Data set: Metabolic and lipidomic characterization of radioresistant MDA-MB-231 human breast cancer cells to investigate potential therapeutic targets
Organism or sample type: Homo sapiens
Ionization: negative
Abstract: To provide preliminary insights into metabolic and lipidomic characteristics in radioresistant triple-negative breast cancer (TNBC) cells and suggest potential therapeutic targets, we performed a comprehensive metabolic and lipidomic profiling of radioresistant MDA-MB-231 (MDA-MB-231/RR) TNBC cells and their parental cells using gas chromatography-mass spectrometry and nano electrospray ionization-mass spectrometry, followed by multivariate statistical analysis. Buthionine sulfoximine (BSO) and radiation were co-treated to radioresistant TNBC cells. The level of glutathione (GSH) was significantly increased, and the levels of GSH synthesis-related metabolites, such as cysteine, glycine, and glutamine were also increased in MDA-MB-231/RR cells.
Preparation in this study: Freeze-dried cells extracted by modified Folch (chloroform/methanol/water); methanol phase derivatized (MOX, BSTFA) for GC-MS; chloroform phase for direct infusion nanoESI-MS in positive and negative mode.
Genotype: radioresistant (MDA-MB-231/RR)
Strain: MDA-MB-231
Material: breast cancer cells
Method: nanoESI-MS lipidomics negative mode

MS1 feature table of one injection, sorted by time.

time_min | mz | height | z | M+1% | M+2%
1.86 | 773.3 | 2.7e3 | - | - | -
1.86 | 818.4 | 4.3e3 | - | - | -
1.86 | 759.1 | 4.2e3 | - | - | -
1.86 | 1054.3 | 3.5e3 | - | - | -
1.86 | 722.7 | 3.1e3 | - | - | -
1.86 | 593.5 | 3.0e3 | - | - | -
1.86 | 560.4 | 4.6e3 | - | - | -
1.86 | 578.3 | 4.6e3 | - | - | -
1.86 | 835.8 | 4.1e3 | - | - | -
1.86 | 816.4 | 3.7e3 | - | - | -
1.86 | 581.1 | 3.7e3 | - | - | -
1.86 | 615.1 | 3.7e3 | - | - | -
1.86 | 1041.8 | 3.6e3 | - | - | -
1.86 | 721.6 | 3.6e3 | - | - | -
1.86 | 1070.1 | 2.7e3 | 1 | 73 | -
1.87 | 578.1 | 6.0e3 | - | - | -
1.87 | 784.2 | 5.3e3 | - | - | -
1.87 | 633.0 | 4.6e3 | - | - | -
1.87 | 556.6 | 3.9e3 | - | - | -
1.87 | 595.8 | 3.7e3 | - | - | -
1.87 | 865.5 | 3.4e3 | - | - | -
1.87 | 638.1 | 3.0e3 | - | - | -
1.87 | 792.5 | 2.9e3 | 1 | 61 | -
1.87 | 1062.9 | 2.8e3 | - | - | -
1.87 | 611.1 | 7.0e3 | - | - | -
1.87 | 615.8 | 6.2e3 | - | - | -
1.87 | 1066.5 | 4.9e3 | 1 | 85 | -
1.87 | 758.2 | 4.9e3 | - | - | -
1.87 | 550.1 | 4.4e3 | - | - | -
1.87 | 1065.1 | 3.4e3 | - | - | -
1.87 | 742.7 | 3.1e3 | - | - | -
1.87 | 750.6 | 5.0e3 | - | - | -
1.87 | 810.3 | 4.2e3 | - | - | -
1.87 | 834.6 | 4.0e3 | - | - | -
1.87 | 819.5 | 3.9e3 | - | - | -
1.87 | 775.6 | 3.6e3 | - | - | -
1.87 | 549.1 | 3.2e3 | - | - | -
1.87 | 539.9 | 2.9e3 | - | - | -
1.87 | 1031.5 | 2.8e3 | - | - | -
1.87 | 592.2 | 5.7e3 | - | - | -
1.87 | 567.1 | 4.8e3 | - | - | -
1.87 | 757.8 | 3.9e3 | - | - | -
1.87 | 540.2 | 3.3e3 | - | - | -
1.87 | 913.7 | 3.1e3 | - | - | -
1.87 | 555.1 | 2.8e3 | - | - | -
1.88 | 776.6 | 3.1e3 | - | - | -
1.88 | 1042.5 | 3.3e3 | 1 | 87 | -
1.88 | 1058.7 | 2.7e3 | - | - | -
1.88 | 587.5 | 6.6e3 | - | - | -
1.88 | 1086.4 | 3.5e3 | - | - | -
1.88 | 1088.8 | 3.0e3 | - | - | -
1.88 | 614.3 | 4.3e3 | - | - | -
1.88 | 631.9 | 3.7e3 | - | - | -
1.88 | 749.6 | 3.7e3 | - | - | -
1.88 | 641.1 | 3.6e3 | - | - | -
1.88 | 861.7 | 3.5e3 | - | - | -
1.88 | 883.6 | 3.2e3 | - | - | -
1.88 | 512.2 | 2.8e3 | - | - | -
1.88 | 624.2 | 2.8e3 | - | - | -
1.88 | 872.7 | 2.7e3 | - | - | -
1.88 | 1014.7 | 2.6e3 | - | - | -
1.88 | 808.7 | 6.6e3 | - | - | -
1.88 | 607.0 | 6.6e3 | - | - | -
1.88 | 536.1 | 6.4e3 | - | - | -
1.88 | 863.6 | 5.2e3 | 1 | 39 | -
1.88 | 751.6 | 2.7e3 | - | - | -
1.89 | 588.0 | 5.7e3 | - | - | -
1.89 | 583.5 | 5.0e3 | - | - | -
1.89 | 805.2 | 4.1e3 | - | - | -
1.89 | 1060.4 | 3.8e3 | - | - | -
1.89 | 1062.5 | 3.3e3 | - | - | -
1.89 | 1038.3 | 2.6e3 | - | - | -
1.89 | 1040.8 | 3.4e3 | - | - | -
1.89 | 540.1 | 3.4e3 | - | - | -
1.89 | 767.7 | 2.8e3 | - | - | -
1.89 | 612.8 | 5.5e3 | - | - | -
1.89 | 509.4 | 3.7e3 | - | - | -
1.89 | 804.6 | 3.5e3 | - | - | -
1.89 | 776.7 | 3.4e3 | - | - | -
1.89 | 556.6 | 5.2e3 | - | - | -
1.89 | 836.6 | 4.4e3 | - | - | -
1.89 | 818.8 | 3.2e3 | - | - | -
1.89 | 883.6 | 3.5e3 | - | - | -
1.89 | 1012.6 | 3.1e3 | 1 | 76 | -
1.89 | 579.4 | 2.8e3 | - | - | -
1.90 | 552.2 | 3.8e3 | - | - | -
1.90 | 612.6 | 6.4e3 | - | - | -
1.90 | 811.1 | 3.3e3 | - | - | -
1.90 | 812.4 | 2.8e3 | - | - | -
1.90 | 759.8 | 7.0e3 | - | - | -
1.90 | 719.0 | 4.2e3 | - | - | -
1.90 | 831.3 | 4.0e3 | - | - | -
1.90 | 836.6 | 3.9e3 | - | - | -
1.90 | 746.7 | 3.4e3 | - | - | -
1.90 | 835.2 | 3.2e3 | - | - | -
1.90 | 838.5 | 3.1e3 | - | - | -
1.90 | 549.7 | 2.8e3 | - | - | -
1.90 | 719.5 | 4.8e3 | - | - | -
1.90 | 1063.7 | 3.8e3 | - | - | -
1.91 | 818.5 | 5.4e3 | - | - | -
